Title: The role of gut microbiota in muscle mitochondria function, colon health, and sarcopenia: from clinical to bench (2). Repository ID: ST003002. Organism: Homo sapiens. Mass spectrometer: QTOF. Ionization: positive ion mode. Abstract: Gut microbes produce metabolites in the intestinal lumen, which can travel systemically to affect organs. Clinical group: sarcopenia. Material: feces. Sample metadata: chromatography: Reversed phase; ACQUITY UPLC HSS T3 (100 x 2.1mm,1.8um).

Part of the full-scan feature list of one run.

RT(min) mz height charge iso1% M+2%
11.13 435.288 3.2e2 - - -
11.14 550.257 7.9e2 - - -
11.14 551.263 5.9e2 - - -
11.14 589.428 5.8e2 - - -
11.15 545.401 8.8e2 - - -
11.15 411.395 8.3e2 - - -
11.15 419.255 6.3e2 - - -
11.15 321.279 5.4e2 - - -
11.15 323.294 5.4e2 - - -
11.15 181.122 5.3e2 - - -
11.16 398.326 1.2e3 1 26 -
11.16 417.299 3.9e2 - - -
11.16 501.376 9.9e2 - - -
11.17 445.374 7.6e2 - - -
11.18 672.523 4.8e2 - - -
11.18 663.453 2.5e2 - - -
11.20 457.350 1.1e3 - - -
11.20 628.497 9.2e2 1 38 -
11.20 423.394 4.5e2 - - -
11.21 452.394 1.7e3 - - -
11.21 584.472 1.6e3 1 31 -
11.21 424.364 2.9e2 - - -
11.22 278.256 9.7e2 - - -
11.22 185.115 2.5e2 - - -
11.23 608.286 6.2e2 - - -
11.23 535.269 4.4e2 - - -
11.23 364.342 3.6e2 - - -
11.24 549.249 6.4e2 - - -
11.24 553.277 4.3e2 - - -
11.24 552.271 3.9e2 - - -
11.24 483.380 3.8e2 - - -
11.25 445.372 3.2e2 - - -
11.26 497.423 6.0e2 - - -
11.26 239.149 3.2e2 - - -
11.27 355.284 5.6e2 - - -
11.28 295.263 7.6e2 - - -
11.29 453.397 5.0e2 - - -
11.31 615.459 4.8e2 - - -
11.31 458.353 4.0e2 - - -
11.31 413.324 7.5e2 - - -
11.33 408.368 1.1e3 1 29 -
11.35 313.274 6.4e2 - - -
11.36 443.388 8.2e2 - - -
11.36 335.255 5.7e2 - - -
11.36 429.334 5.1e2 - - -
11.36 217.195 4.4e2 - - -
11.36 407.367 6.4e2 - - -
11.36 921.788 5.2e2 - - -
11.36 394.353 3.8e2 - - -
11.36 529.889 3.1e2 - - -
11.37 565.281 3.8e2 - - -
11.39 227.126 9.4e2 - - -
11.39 185.115 5.3e2 - - -
11.41 226.180 5.0e2 - - -
11.41 301.252 8.6e2 - - -
11.41 437.409 7.2e2 - - -
11.41 361.273 5.7e2 - - -
11.41 421.295 4.2e2 - - -
11.41 663.454 3.4e2 - - -
11.42 459.392 7.9e2 - - -
11.43 107.966 2.8e2 - - -
11.44 321.279 3.9e2 - - -
11.45 381.300 5.1e2 - - -
11.46 694.139 2.6e2 - - -
11.46 592.266 8.6e2 - - -
11.46 87.044 4.0e2 - - -
11.47 411.362 4.2e2 - - -
11.50 279.232 4.5e2 - - -
11.52 663.453 4.0e2 - - -
11.53 165.091 6.6e2 - - -
11.53 413.323 4.0e2 - - -
11.53 425.305 3.9e2 - - -
11.54 417.335 2.5e2 - - -
11.55 370.295 8.1e2 - - -
11.55 279.232 3.3e2 - - -
11.56 442.352 4.2e2 - - -
11.56 408.308 4.1e2 - - -
11.56 375.250 4.0e2 - - -
11.56 621.391 1.7e3 1 37 -
11.56 228.196 5.0e2 - - -
11.56 226.180 4.4e2 - - -
11.56 443.277 4.4e2 - - -
11.58 599.408 4.1e2 - - -
11.58 600.413 3.8e2 - - -
11.59 455.313 1.1e3 1 37 -
11.59 600.466 3.2e2 - - -
11.59 107.966 2.9e2 - - -
11.60 415.320 8.2e2 - - -
11.61 185.115 3.9e2 - - -
11.62 341.305 1.4e3 - - -
11.62 227.126 5.7e2 - - -
11.62 407.316 3.1e2 - - -
11.63 447.306 1.6e3 1 28 -
11.63 381.296 5.3e2 - - -
11.63 461.288 3.6e2 - - -
11.64 433.376 1.4e3 1 27 -
11.65 411.394 1.0e3 - - -
11.66 379.282 1.1e3 - - -
11.66 451.425 6.3e2 - - -
11.66 427.357 2.7e2 - - -
